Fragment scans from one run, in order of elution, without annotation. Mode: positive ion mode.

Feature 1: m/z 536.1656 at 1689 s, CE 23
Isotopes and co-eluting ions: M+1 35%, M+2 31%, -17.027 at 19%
103.139 (15)
201.057 (16)
281.051 (27)
299.061 (100)
415.037 (42)
503.109 (25)

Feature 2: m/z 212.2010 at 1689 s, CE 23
63.982 (18)
84.031 (15)
88.978 (17)
131.948 (16)
194.119 (15)
207.809 (15)
212.201 (100)

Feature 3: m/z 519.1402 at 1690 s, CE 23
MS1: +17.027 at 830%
228.922 (49)
233.229 (59)
299.062 (100)
391.005 (59)

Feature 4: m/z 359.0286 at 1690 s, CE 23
63.025 (89)
103.848 (100)
252.975 (83)

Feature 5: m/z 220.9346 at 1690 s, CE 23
83.002 (21)
88.978 (25)
90.977 (100)

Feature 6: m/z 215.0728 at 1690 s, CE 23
147.155 (23)
186.923 (37)
215.073 (100)

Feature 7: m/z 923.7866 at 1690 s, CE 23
351.055 (10)
394.439 (10)
599.666 (10)
778.493 (11)
818.663 (11)
923.783 (100)

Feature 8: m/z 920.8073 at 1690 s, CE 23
161.318 (88)
187.581 (91)
217.443 (94)
251.338 (93)
379.523 (100)
453.051 (91)
644.374 (95)

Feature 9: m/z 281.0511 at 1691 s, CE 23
103.871 (58)
152.936 (45)
256.744 (49)
281.051 (100)

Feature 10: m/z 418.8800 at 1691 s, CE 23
100.046 (82)
105.126 (77)
198.186 (100)
200.202 (89)

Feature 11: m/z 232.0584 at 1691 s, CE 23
52.454 (9)
122.699 (10)
127.473 (13)
128.391 (11)
184.283 (11)
217.070 (11)
232.058 (100)

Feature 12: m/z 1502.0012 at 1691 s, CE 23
157.051 (79)
217.566 (88)
250.073 (74)
307.002 (88)
370.739 (94)
372.199 (86)
382.827 (80)
455.398 (87)
563.707 (86)
835.662 (100)
931.281 (97)

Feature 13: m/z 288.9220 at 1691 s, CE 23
58.021 (25)
90.974 (21)
90.976 (96)
143.865 (22)
152.967 (17)
217.216 (23)
217.231 (17)
220.935 (100)
256.266 (18)
260.310 (20)

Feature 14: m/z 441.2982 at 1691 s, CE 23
122.973 (27)
163.992 (24)
291.175 (29)
322.296 (24)
351.733 (28)
397.871 (26)
441.298 (100)

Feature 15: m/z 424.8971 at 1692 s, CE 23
190.802 (100)

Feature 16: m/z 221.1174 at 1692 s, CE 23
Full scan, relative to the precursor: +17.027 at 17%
51.906 (7)
53.907 (8)
66.981 (7)
71.028 (7)
83.884 (7)
89.087 (7)
90.977 (41)
126.884 (7)
221.117 (100)

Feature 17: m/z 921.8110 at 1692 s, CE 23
267.101 (99)
270.972 (100)
353.177 (83)
559.169 (79)
606.522 (100)
624.999 (93)

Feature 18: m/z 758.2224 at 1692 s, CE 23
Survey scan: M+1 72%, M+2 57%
149.045 (8)
167.056 (9)
221.084 (14)
225.043 (8)
239.095 (20)
248.851 (4)
281.051 (35)
295.104 (6)
299.062 (100)
341.019 (11)
355.070 (35)
359.028 (35)
415.037 (39)
429.088 (68)
430.091 (4)
503.107 (66)
647.051 (4)
665.911 (5)

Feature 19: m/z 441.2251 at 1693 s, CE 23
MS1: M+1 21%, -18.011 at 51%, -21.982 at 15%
67.956 (4)
157.927 (4)
161.796 (4)
339.392 (4)
410.758 (4)
441.225 (100)

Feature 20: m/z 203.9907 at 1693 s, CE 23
88.978 (19)
140.866 (9)
172.964 (10)
203.991 (100)

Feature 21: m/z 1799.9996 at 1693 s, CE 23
190.355 (81)
208.558 (79)
211.413 (79)
225.283 (78)
306.183 (90)
378.687 (95)
558.462 (90)
1473.482 (100)

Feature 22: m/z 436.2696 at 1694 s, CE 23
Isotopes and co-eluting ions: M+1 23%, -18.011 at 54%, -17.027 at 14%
59.926 (90)
126.108 (100)
210.162 (91)
240.068 (98)
303.906 (95)
387.131 (89)
400.476 (98)

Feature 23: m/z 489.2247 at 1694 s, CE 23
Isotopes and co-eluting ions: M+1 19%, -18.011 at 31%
52.996 (7)
89.885 (7)
191.798 (7)
215.857 (8)
278.951 (6)
311.309 (8)
400.987 (7)
418.994 (11)
438.996 (7)
489.225 (100)

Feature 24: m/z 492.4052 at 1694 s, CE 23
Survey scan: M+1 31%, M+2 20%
54.944 (100)
71.964 (90)
73.949 (87)
198.095 (95)

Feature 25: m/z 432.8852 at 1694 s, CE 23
67.980 (89)
111.961 (94)
139.903 (95)
153.922 (100)
157.146 (98)
205.198 (87)
213.030 (97)

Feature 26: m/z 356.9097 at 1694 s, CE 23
71.054 (91)
151.108 (100)
287.007 (87)

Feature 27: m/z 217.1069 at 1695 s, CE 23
155.070 (41)
217.109 (100)

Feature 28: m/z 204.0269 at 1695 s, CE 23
50.020 (13)
68.036 (13)
81.900 (15)
146.167 (14)
204.027 (100)

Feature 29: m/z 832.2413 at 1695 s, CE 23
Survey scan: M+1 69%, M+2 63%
149.045 (7)
164.920 (8)
221.085 (14)
225.042 (6)
239.096 (22)
255.012 (6)
281.051 (15)
299.062 (31)
355.070 (100)
359.029 (11)
415.037 (13)
429.087 (16)
503.109 (12)

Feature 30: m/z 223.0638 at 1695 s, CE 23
64.954 (11)
139.998 (10)
223.064 (100)

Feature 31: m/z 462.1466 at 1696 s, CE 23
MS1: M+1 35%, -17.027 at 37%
145.993 (83)
146.972 (80)
147.103 (79)
262.926 (100)
292.121 (91)
378.899 (98)

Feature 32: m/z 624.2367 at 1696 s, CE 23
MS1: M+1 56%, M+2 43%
152.184 (57)
221.264 (53)
234.733 (60)
239.095 (100)
279.699 (58)
295.104 (75)
311.933 (60)
325.361 (52)
341.149 (50)
362.212 (60)
369.120 (79)
371.002 (49)
422.031 (61)
539.834 (55)
605.347 (49)

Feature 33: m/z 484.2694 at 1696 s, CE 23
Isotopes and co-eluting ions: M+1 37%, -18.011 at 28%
57.892 (89)
85.943 (90)
113.058 (80)
124.871 (86)
183.805 (85)
263.845 (84)
361.344 (93)
484.275 (100)

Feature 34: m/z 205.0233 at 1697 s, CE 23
50.906 (11)
88.978 (20)
148.894 (10)
205.023 (100)

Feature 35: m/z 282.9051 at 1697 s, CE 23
53.748 (87)
58.613 (89)
60.351 (82)
200.450 (98)
205.883 (100)
227.154 (88)
251.652 (96)

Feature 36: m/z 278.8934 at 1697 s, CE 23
65.097 (75)
76.035 (91)
131.174 (75)
263.961 (87)
271.951 (100)

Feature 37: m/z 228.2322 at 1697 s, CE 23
53.076 (17)
78.902 (18)
210.833 (19)
228.232 (100)

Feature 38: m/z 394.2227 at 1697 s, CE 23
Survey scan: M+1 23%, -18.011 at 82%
52.787 (87)
55.273 (86)
57.795 (89)
57.931 (89)
58.158 (86)
61.719 (87)
68.364 (81)
68.914 (89)
84.371 (94)
96.648 (96)
148.388 (100)

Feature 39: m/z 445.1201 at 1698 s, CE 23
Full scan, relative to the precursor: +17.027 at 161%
52.011 (67)
183.236 (56)
225.143 (58)
253.259 (61)
359.030 (100)

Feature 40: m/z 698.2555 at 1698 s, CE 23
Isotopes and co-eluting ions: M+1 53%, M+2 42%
80.948 (31)
88.978 (38)
146.013 (25)
221.084 (71)
221.968 (30)
239.095 (78)
295.103 (100)
316.734 (30)
345.236 (27)
364.918 (27)
369.123 (88)
392.162 (29)
434.858 (26)
518.585 (27)

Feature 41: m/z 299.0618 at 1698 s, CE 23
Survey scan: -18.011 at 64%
59.911 (55)
172.888 (61)
247.054 (55)
299.061 (100)

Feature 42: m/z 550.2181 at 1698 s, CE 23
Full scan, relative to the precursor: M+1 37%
68.795 (86)
75.841 (95)
99.821 (89)
102.385 (81)
111.297 (87)
115.079 (90)
155.482 (94)
157.879 (100)
170.343 (86)

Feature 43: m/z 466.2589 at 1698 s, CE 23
51.384 (82)
51.950 (86)
81.461 (100)
88.673 (93)
102.601 (99)
122.510 (95)
130.833 (87)
172.296 (91)
194.451 (89)
243.693 (99)
245.904 (89)

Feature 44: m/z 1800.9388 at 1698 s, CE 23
173.961 (73)
202.066 (100)
231.886 (75)
617.785 (74)

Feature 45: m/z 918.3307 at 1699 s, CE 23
467.115 (94)
540.728 (100)
551.835 (88)
561.671 (83)

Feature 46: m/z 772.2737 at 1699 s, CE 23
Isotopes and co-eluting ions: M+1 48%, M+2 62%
88.978 (100)
107.967 (87)
110.968 (62)
115.059 (56)
146.829 (59)
221.085 (94)
239.095 (76)
369.123 (74)
387.863 (63)

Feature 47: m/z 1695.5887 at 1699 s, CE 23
174.498 (80)
221.698 (88)
228.935 (83)
259.600 (83)
441.829 (98)
658.963 (100)
805.435 (95)
980.481 (81)

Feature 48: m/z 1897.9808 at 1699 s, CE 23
248.450 (72)
382.145 (81)
521.372 (87)
592.795 (84)
1328.385 (100)

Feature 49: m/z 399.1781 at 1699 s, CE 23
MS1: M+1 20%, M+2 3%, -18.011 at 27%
78.083 (2)
86.042 (2)
122.121 (2)
305.372 (2)
314.663 (2)
399.178 (100)

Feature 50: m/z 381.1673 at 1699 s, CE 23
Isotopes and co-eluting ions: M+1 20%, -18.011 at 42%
52.945 (6)
267.950 (5)
284.817 (5)
381.168 (100)

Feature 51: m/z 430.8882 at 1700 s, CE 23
125.011 (34)
208.972 (43)
240.879 (35)
343.015 (52)
348.158 (31)
356.248 (32)
359.174 (34)
360.029 (56)
361.026 (100)

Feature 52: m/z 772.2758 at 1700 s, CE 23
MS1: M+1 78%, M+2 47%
88.978 (99)
98.027 (81)
107.967 (100)
117.997 (81)
123.080 (91)
137.916 (79)
152.986 (95)
215.816 (72)
440.451 (79)
553.684 (85)
604.471 (79)

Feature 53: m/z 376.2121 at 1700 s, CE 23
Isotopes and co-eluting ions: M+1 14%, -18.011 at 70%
58.041 (42)
65.884 (43)
88.978 (49)
105.995 (48)
110.916 (39)
114.991 (40)
175.009 (46)
200.857 (41)
202.066 (100)
233.281 (39)

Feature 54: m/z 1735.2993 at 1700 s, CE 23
173.294 (90)
228.935 (100)
302.855 (78)
309.283 (88)
340.784 (80)
350.899 (82)
384.352 (81)
787.873 (91)
1553.589 (94)

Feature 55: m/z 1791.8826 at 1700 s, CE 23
160.623 (73)
188.158 (74)
196.596 (73)
237.685 (73)
251.052 (72)
266.247 (69)
279.683 (82)
555.594 (87)
832.992 (89)
862.551 (86)
1135.029 (79)
1430.012 (100)
1494.672 (89)

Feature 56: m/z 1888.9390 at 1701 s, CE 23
171.873 (62)
198.071 (64)
202.066 (100)
204.611 (64)
206.542 (62)
226.102 (52)
283.724 (54)
406.149 (55)
531.181 (54)
722.787 (64)

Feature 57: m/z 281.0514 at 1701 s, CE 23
58.087 (64)
202.792 (83)
230.141 (72)
281.051 (100)

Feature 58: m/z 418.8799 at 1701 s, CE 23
58.823 (85)
66.414 (79)
70.902 (84)
71.406 (73)
110.654 (98)
129.475 (100)
142.189 (82)
211.672 (80)
332.802 (88)

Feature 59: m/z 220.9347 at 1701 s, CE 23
66.090 (25)
90.977 (100)
102.967 (22)
162.062 (21)
202.066 (43)

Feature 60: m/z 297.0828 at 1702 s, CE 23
52.781 (92)
71.170 (100)
71.355 (87)
98.329 (99)
163.265 (84)
180.272 (90)
222.342 (88)

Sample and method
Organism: Homo sapiens
MS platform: Thermo Orbitrap Exploris 240
Study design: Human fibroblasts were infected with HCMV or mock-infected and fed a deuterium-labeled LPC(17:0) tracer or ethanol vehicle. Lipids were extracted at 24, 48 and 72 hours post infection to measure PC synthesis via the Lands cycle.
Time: 72 hours post infection
Treatment: mock infection
Strain: HFF-hTERT fibroblasts
Material: cultured fibroblast cells
Study: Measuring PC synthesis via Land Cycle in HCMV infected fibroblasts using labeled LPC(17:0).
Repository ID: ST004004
